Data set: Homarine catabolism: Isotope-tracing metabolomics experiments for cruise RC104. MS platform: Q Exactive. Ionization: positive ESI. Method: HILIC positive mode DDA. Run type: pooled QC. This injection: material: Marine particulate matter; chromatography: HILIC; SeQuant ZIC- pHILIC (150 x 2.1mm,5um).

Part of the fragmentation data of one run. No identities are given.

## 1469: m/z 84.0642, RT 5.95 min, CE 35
<peaks>
50.9559 (41%)
56.0502 (56%)
78.8908 (42%)
84.0643 (100%)
</peaks>

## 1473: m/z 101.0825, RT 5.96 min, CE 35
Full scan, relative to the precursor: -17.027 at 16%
<peaks>
59.0610 (1%)
101.0827 (100%)
</peaks>

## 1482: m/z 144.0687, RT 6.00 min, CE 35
<peaks>
99.0761 (4%)
99.0822 (3%)
100.0519 (4%)
100.0582 (3%)
100.0794 (2%)
100.0858 (1%)
101.0553 (4%)
101.0613 (1%)
129.0499 (2%)
129.0562 (2%)
130.0532 (1%)
144.0688 (100%)
</peaks>

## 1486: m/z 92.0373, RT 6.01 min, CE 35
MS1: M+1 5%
<peaks>
52.0189 (100%)
54.6048 (7%)
56.8428 (7%)
63.7101 (7%)
65.0267 (15%)
66.3776 (10%)
69.1251 (6%)
75.2392 (8%)
77.4982 (8%)
92.0372 (11%)
</peaks>

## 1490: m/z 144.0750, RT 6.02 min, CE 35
<peaks>
99.0760 (6%)
99.0822 (4%)
100.0519 (6%)
100.0581 (6%)
100.0793 (3%)
100.0858 (1%)
101.0554 (7%)
101.0614 (3%)
129.0500 (4%)
129.0563 (2%)
130.0533 (1%)
144.0751 (100%)
</peaks>

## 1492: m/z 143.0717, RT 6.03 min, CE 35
<peaks>
98.0726 (12%)
98.0788 (4%)
99.0486 (10%)
99.0547 (5%)
99.0759 (8%)
100.0519 (18%)
100.0578 (4%)
101.0553 (3%)
128.0464 (8%)
128.0526 (2%)
129.0497 (5%)
143.0715 (100%)
</peaks>

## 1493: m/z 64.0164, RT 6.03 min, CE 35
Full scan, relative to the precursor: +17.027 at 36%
<peaks>
51.0494 (70%)
51.3441 (65%)
51.3629 (78%)
57.3871 (78%)
61.1309 (74%)
64.0188 (100%)
</peaks>

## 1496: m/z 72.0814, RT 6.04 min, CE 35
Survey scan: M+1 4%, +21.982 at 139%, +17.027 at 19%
<peaks>
53.0393 (1%)
55.0550 (13%)
56.0502 (1%)
57.0581 (4%)
72.0814 (100%)
</peaks>

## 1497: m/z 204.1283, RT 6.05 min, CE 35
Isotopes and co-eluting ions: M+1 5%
<peaks>
59.0611 (9%)
146.0754 (100%)
</peaks>

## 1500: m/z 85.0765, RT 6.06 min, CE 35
<peaks>
52.9059 (1%)
58.0659 (21%)
67.9187 (2%)
68.0501 (9%)
85.0766 (100%)
</peaks>

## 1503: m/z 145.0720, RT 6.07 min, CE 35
<peaks>
100.0794 (5%)
100.0856 (3%)
101.0553 (5%)
101.0614 (4%)
101.0827 (1%)
102.0585 (2%)
121.9664 (1%)
130.0533 (2%)
130.0596 (1%)
131.0565 (1%)
145.0722 (100%)
</peaks>

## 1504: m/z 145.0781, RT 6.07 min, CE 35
<peaks>
100.0794 (8%)
100.0855 (5%)
101.0553 (9%)
101.0615 (7%)
101.0826 (2%)
102.0585 (4%)
121.9665 (2%)
130.0533 (5%)
130.0596 (3%)
145.0785 (100%)
</peaks>

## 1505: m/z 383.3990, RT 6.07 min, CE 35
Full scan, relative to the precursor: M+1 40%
<peaks>
193.1334 (100%)
219.8842 (47%)
313.1758 (42%)
364.8705 (22%)
</peaks>

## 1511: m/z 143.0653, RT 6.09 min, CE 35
<peaks>
98.0727 (3%)
98.0791 (1%)
99.0486 (2%)
99.0548 (1%)
99.0761 (2%)
100.0519 (4%)
100.0580 (1%)
101.0555 (1%)
128.0466 (2%)
128.0529 (1%)
129.0500 (1%)
143.0655 (100%)
</peaks>

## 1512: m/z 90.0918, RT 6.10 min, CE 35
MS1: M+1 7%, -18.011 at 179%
<peaks>
70.0658 (7%)
72.0814 (100%)
90.0918 (78%)
</peaks>

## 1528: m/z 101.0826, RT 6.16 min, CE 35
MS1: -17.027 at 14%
<peaks>
101.0351 (1%)
101.0553 (2%)
101.0616 (1%)
101.0827 (100%)
101.1075 (2%)
</peaks>

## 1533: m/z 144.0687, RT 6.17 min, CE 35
<peaks>
99.0760 (4%)
99.0822 (3%)
100.0518 (4%)
100.0581 (3%)
100.0793 (2%)
100.0859 (1%)
101.0552 (4%)
101.0614 (2%)
102.0585 (1%)
129.0498 (2%)
129.0561 (2%)
130.0531 (1%)
144.0687 (100%)
</peaks>

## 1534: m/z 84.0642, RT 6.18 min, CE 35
<peaks>
55.0369 (32%)
84.0643 (100%)
</peaks>

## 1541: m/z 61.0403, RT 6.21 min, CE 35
<peaks>
61.0403 (100%)
61.0615 (1%)
61.0677 (1%)
</peaks>

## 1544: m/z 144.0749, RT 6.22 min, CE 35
<peaks>
99.0760 (100%)
100.0520 (93%)
100.0793 (39%)
101.0553 (85%)
102.0585 (13%)
129.0497 (63%)
130.0531 (26%)
</peaks>

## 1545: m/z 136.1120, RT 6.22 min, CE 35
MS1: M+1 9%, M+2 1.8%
<peaks>
121.0888 (2%)
136.1120 (100%)
</peaks>

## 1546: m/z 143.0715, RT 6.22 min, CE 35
<peaks>
98.0727 (10%)
98.0787 (4%)
99.0486 (9%)
99.0547 (4%)
99.0760 (9%)
100.0519 (15%)
100.0578 (4%)
101.0552 (3%)
128.0464 (8%)
128.0526 (2%)
129.0498 (4%)
143.0716 (100%)
</peaks>

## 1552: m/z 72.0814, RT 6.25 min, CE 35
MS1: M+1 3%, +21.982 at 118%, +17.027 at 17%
<peaks>
53.0393 (1%)
55.0550 (12%)
56.0502 (1%)
57.0581 (4%)
70.0658 (1%)
72.0814 (100%)
</peaks>

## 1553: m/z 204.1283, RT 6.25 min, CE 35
<peaks>
59.0611 (7%)
146.0754 (100%)
</peaks>

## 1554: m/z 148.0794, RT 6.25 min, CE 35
<peaks>
101.0827 (6%)
102.0586 (8%)
106.9046 (1%)
123.9645 (1%)
130.0288 (1%)
131.0566 (2%)
133.0607 (1%)
148.0796 (100%)
</peaks>

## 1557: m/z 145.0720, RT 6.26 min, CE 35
<peaks>
100.0794 (5%)
100.0855 (3%)
101.0553 (5%)
101.0615 (4%)
101.0827 (1%)
102.0586 (3%)
121.9661 (1%)
130.0533 (3%)
130.0596 (1%)
131.0564 (1%)
145.0722 (100%)
</peaks>

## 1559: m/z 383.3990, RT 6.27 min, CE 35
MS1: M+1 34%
<peaks>
54.9565 (13%)
64.0674 (10%)
67.0468 (11%)
84.0858 (9%)
85.8643 (10%)
114.8723 (13%)
130.1682 (10%)
193.1336 (87%)
210.2674 (10%)
213.1956 (12%)
215.1094 (100%)
215.1218 (15%)
221.1507 (10%)
242.9926 (11%)
313.1756 (24%)
352.6751 (10%)
356.7356 (13%)
</peaks>

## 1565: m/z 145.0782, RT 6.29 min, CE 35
<peaks>
100.0794 (9%)
100.0856 (6%)
101.0553 (9%)
101.0615 (8%)
101.0827 (2%)
102.0586 (5%)
121.9664 (2%)
130.0533 (5%)
130.0596 (4%)
131.0566 (1%)
145.0785 (100%)
</peaks>

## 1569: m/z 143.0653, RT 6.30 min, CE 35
<peaks>
98.0727 (3%)
98.0788 (1%)
99.0485 (2%)
99.0547 (1%)
99.0760 (2%)
99.0821 (1%)
100.0519 (5%)
100.0579 (1%)
101.0552 (1%)
128.0464 (2%)
128.0527 (1%)
129.0498 (1%)
143.0653 (100%)
</peaks>

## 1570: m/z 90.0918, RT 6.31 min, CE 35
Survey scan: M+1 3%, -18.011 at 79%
<peaks>
70.0658 (5%)
72.0814 (100%)
90.0918 (74%)
</peaks>

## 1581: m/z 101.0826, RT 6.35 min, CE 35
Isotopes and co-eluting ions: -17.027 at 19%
<peaks>
57.0528 (1%)
59.0611 (1%)
62.9551 (1%)
72.0716 (1%)
84.0815 (1%)
101.0827 (100%)
</peaks>

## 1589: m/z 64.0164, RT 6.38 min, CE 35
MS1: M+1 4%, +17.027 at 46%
<peaks>
64.0188 (100%)
</peaks>

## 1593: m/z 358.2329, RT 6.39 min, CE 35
<peaks>
56.9166 (32%)
128.9539 (58%)
147.8941 (35%)
149.9502 (37%)
193.0901 (37%)
227.1755 (49%)
271.7607 (34%)
280.8090 (34%)
313.1758 (100%)
358.2278 (94%)
</peaks>

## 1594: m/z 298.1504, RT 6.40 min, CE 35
<peaks>
109.1016 (31%)
128.9533 (49%)
152.0567 (100%)
152.8916 (32%)
166.0721 (47%)
184.0348 (30%)
197.1287 (51%)
210.1849 (35%)
281.1855 (95%)
</peaks>

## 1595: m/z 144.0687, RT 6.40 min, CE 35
<peaks>
99.0759 (4%)
99.0822 (3%)
100.0519 (4%)
100.0581 (4%)
100.0795 (1%)
100.0856 (1%)
101.0552 (5%)
101.0612 (1%)
121.9663 (1%)
129.0499 (2%)
129.0561 (2%)
130.0533 (1%)
130.0592 (1%)
144.0688 (100%)
</peaks>

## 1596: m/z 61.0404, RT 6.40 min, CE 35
<peaks>
61.0404 (100%)
</peaks>

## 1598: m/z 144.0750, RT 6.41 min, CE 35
<peaks>
99.0760 (93%)
100.0581 (88%)
100.0793 (45%)
101.0552 (100%)
129.0498 (56%)
130.0531 (23%)
</peaks>

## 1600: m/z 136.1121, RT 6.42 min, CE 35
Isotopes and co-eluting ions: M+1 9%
<peaks>
121.0887 (2%)
136.1120 (100%)
</peaks>

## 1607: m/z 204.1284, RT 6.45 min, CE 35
<peaks>
59.0610 (7%)
146.0754 (100%)
</peaks>

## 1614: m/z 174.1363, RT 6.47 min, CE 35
<peaks>
93.0578 (3%)
110.0603 (4%)
125.0471 (4%)
127.1248 (18%)
128.1310 (100%)
174.1364 (9%)
</peaks>

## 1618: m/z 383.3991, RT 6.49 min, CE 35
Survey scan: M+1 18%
<peaks>
51.0325 (14%)
63.9614 (17%)
130.1136 (20%)
193.1336 (100%)
218.0928 (68%)
294.0378 (16%)
294.8886 (17%)
298.2139 (15%)
298.9673 (20%)
313.1761 (33%)
364.7565 (21%)
365.2068 (32%)
</peaks>

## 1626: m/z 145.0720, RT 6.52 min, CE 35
<peaks>
100.0794 (5%)
100.0855 (3%)
101.0552 (6%)
101.0613 (4%)
101.0827 (1%)
102.0585 (3%)
121.9663 (3%)
130.0532 (3%)
130.0595 (2%)
131.0564 (1%)
145.0721 (100%)
</peaks>

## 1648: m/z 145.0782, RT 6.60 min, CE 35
<peaks>
62.9297 (1%)
100.0793 (9%)
100.0855 (5%)
101.0552 (10%)
101.0614 (8%)
101.0826 (2%)
102.0586 (4%)
121.9663 (8%)
130.0531 (5%)
130.0595 (3%)
131.0565 (1%)
145.0783 (100%)
</peaks>

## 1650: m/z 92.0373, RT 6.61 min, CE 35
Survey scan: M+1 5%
<peaks>
52.0190 (100%)
54.1769 (7%)
60.4610 (6%)
62.8485 (9%)
63.1746 (7%)
65.0267 (12%)
65.8146 (6%)
66.4322 (8%)
66.4428 (7%)
66.8715 (6%)
68.7882 (6%)
72.3572 (6%)
72.6607 (7%)
74.2567 (7%)
92.0373 (12%)
</peaks>

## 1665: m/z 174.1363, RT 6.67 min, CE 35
<peaks>
100.0761 (4%)
110.0603 (4%)
127.1249 (15%)
128.1311 (100%)
174.1365 (11%)
</peaks>

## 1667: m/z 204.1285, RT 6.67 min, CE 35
<peaks>
59.0610 (8%)
63.9049 (5%)
78.9652 (5%)
78.9699 (6%)
144.1012 (8%)
146.0753 (100%)
162.9289 (6%)
</peaks>

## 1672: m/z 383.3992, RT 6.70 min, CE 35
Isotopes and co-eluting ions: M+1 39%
<peaks>
55.0736 (13%)
64.0754 (15%)
109.0721 (13%)
145.0863 (20%)
158.9887 (15%)
161.0248 (15%)
191.2154 (14%)
193.1335 (100%)
196.1692 (14%)
202.7608 (13%)
207.8845 (15%)
218.0888 (41%)
218.1017 (37%)
271.8753 (17%)
301.8581 (16%)
313.1764 (28%)
</peaks>

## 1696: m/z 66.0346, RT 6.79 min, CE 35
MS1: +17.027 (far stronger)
<peaks>
52.8321 (3%)
60.6459 (3%)
60.8016 (3%)
66.0346 (100%)
</peaks>

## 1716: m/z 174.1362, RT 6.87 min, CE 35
<peaks>
71.0863 (4%)
103.8512 (3%)
127.1249 (14%)
128.1311 (100%)
174.1361 (7%)
</peaks>

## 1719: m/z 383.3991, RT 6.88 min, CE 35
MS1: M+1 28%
<peaks>
128.9537 (16%)
129.0966 (16%)
145.1531 (14%)
150.1184 (15%)
193.1335 (100%)
211.1118 (16%)
217.8518 (74%)
271.9015 (18%)
304.8671 (18%)
313.1766 (45%)
379.7706 (23%)
</peaks>

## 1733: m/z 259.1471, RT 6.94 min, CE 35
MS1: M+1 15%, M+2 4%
<peaks>
94.9960 (18%)
114.0917 (100%)
129.8413 (17%)
190.1964 (19%)
213.1635 (19%)
217.1585 (71%)
231.1747 (53%)
241.1552 (26%)
</peaks>

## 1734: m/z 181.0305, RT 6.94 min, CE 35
<peaks>
117.9813 (3%)
135.9918 (9%)
137.0458 (100%)
</peaks>

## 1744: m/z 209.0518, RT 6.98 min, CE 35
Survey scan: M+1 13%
<peaks>
56.0481 (24%)
62.9829 (21%)
63.0121 (19%)
78.8875 (18%)
78.9141 (22%)
78.9303 (22%)
78.9766 (23%)
104.8964 (20%)
140.0031 (31%)
145.0094 (100%)
153.1105 (34%)
163.0202 (88%)
168.0261 (23%)
</peaks>

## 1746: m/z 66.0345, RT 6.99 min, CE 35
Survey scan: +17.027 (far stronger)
<peaks>
50.7181 (3%)
53.1688 (4%)
55.2465 (3%)
57.3603 (3%)
61.2453 (3%)
61.4946 (3%)
62.5447 (2%)
66.0346 (100%)
</peaks>

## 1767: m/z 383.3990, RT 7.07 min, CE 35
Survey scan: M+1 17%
<peaks>
50.0394 (18%)
56.8953 (16%)
81.9098 (18%)
185.8602 (21%)
193.1336 (100%)
218.0922 (78%)
263.7227 (21%)
305.8882 (18%)
313.1764 (29%)
338.3944 (21%)
364.8660 (20%)
</peaks>

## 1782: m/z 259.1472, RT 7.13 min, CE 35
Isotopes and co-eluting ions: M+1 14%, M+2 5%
<peaks>
57.0705 (45%)
64.0068 (39%)
101.9430 (44%)
104.1187 (44%)
112.8527 (47%)
114.0913 (47%)
126.8314 (46%)
175.1121 (53%)
199.1477 (70%)
212.9768 (65%)
213.1638 (48%)
217.1584 (100%)
231.1742 (87%)
</peaks>

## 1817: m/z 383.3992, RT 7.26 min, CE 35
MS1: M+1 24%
<peaks>
53.9718 (19%)
63.8882 (22%)
73.9481 (21%)
74.8746 (21%)
88.9788 (24%)
128.9538 (37%)
145.0855 (29%)
193.1338 (99%)
218.8405 (100%)
273.0183 (20%)
313.1754 (32%)
325.4003 (22%)
342.8358 (24%)
379.6671 (19%)
</peaks>

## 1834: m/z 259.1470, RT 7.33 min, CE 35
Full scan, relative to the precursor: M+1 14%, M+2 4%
<peaks>
58.9740 (22%)
110.9342 (25%)
128.0456 (24%)
189.1275 (33%)
204.0536 (24%)
213.1634 (26%)
217.1587 (100%)
220.1869 (85%)
231.1737 (40%)
</peaks>

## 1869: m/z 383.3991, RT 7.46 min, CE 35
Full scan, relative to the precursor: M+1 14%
<peaks>
57.0594 (18%)
69.0440 (20%)
128.9534 (28%)
193.1333 (100%)
219.9899 (71%)
234.0765 (20%)
235.0791 (24%)
271.8083 (26%)
313.1751 (31%)
315.6840 (23%)
</peaks>

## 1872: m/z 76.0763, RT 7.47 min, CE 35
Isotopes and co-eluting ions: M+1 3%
<peaks>
58.0659 (94%)
59.0737 (100%)
76.0763 (76%)
</peaks>

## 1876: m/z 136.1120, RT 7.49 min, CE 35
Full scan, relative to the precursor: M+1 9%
<peaks>
121.0888 (2%)
136.1121 (100%)
</peaks>

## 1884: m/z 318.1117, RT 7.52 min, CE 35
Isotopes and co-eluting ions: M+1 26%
<peaks>
79.0068 (10%)
88.0762 (12%)
128.9536 (34%)
147.1417 (12%)
170.9697 (15%)
226.1064 (17%)
248.0441 (32%)
254.0330 (18%)
270.0641 (21%)
270.2787 (16%)
272.0800 (16%)
272.1493 (15%)
288.0745 (18%)
290.0908 (79%)
295.0955 (65%)
300.1436 (27%)
313.1064 (100%)
318.1123 (27%)
</peaks>

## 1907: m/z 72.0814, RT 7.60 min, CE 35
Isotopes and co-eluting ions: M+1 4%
<peaks>
55.0550 (12%)
56.0502 (1%)
57.0580 (4%)
72.0814 (100%)
</peaks>

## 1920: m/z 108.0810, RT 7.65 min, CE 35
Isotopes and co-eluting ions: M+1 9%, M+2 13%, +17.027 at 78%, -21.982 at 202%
<peaks>
67.0548 (1%)
108.0811 (100%)
</peaks>

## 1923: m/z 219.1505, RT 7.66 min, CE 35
<peaks>
75.9246 (28%)
95.0496 (100%)
105.0450 (35%)
130.0497 (28%)
141.0006 (74%)
144.9272 (39%)
165.8627 (31%)
177.1869 (32%)
182.1253 (26%)
200.9255 (35%)
</peaks>

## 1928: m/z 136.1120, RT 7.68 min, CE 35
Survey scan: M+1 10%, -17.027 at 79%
<peaks>
121.0887 (2%)
136.1120 (100%)
</peaks>

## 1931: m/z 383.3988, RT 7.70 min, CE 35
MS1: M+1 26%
<peaks>
54.0702 (22%)
56.9855 (22%)
78.9390 (27%)
107.0994 (21%)
110.0722 (21%)
128.9539 (32%)
146.8159 (27%)
191.9740 (24%)
193.1337 (100%)
198.0498 (23%)
222.7935 (25%)
224.8792 (24%)
234.0771 (43%)
255.7713 (24%)
340.0132 (28%)
356.0992 (22%)
</peaks>

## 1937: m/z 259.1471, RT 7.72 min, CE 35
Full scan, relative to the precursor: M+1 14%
<peaks>
68.9797 (33%)
98.9674 (39%)
133.1011 (46%)
151.1384 (39%)
161.1322 (39%)
161.8574 (39%)
174.0138 (100%)
175.1119 (46%)
212.9762 (71%)
213.1640 (59%)
217.1586 (81%)
226.2754 (40%)
227.1724 (36%)
231.1742 (77%)
235.9928 (43%)
</peaks>

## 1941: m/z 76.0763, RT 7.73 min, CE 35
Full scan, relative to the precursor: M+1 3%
<peaks>
58.0659 (100%)
59.0737 (91%)
76.0763 (71%)
</peaks>

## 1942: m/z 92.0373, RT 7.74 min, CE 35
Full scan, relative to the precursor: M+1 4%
<peaks>
52.0189 (100%)
65.0266 (24%)
74.0607 (9%)
92.0373 (10%)
</peaks>

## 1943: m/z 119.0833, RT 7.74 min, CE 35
<peaks>
58.0659 (43%)
59.0630 (13%)
59.0692 (70%)
59.0737 (67%)
60.0708 (20%)
60.0770 (100%)
</peaks>

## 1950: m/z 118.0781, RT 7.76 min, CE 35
<peaks>
58.0659 (76%)
59.0737 (100%)
</peaks>

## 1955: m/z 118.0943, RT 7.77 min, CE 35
<peaks>
58.0659 (76%)
59.0737 (100%)
</peaks>

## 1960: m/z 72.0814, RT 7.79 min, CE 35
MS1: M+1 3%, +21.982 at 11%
<peaks>
55.0550 (12%)
56.0502 (1%)
57.0581 (4%)
72.0814 (100%)
</peaks>
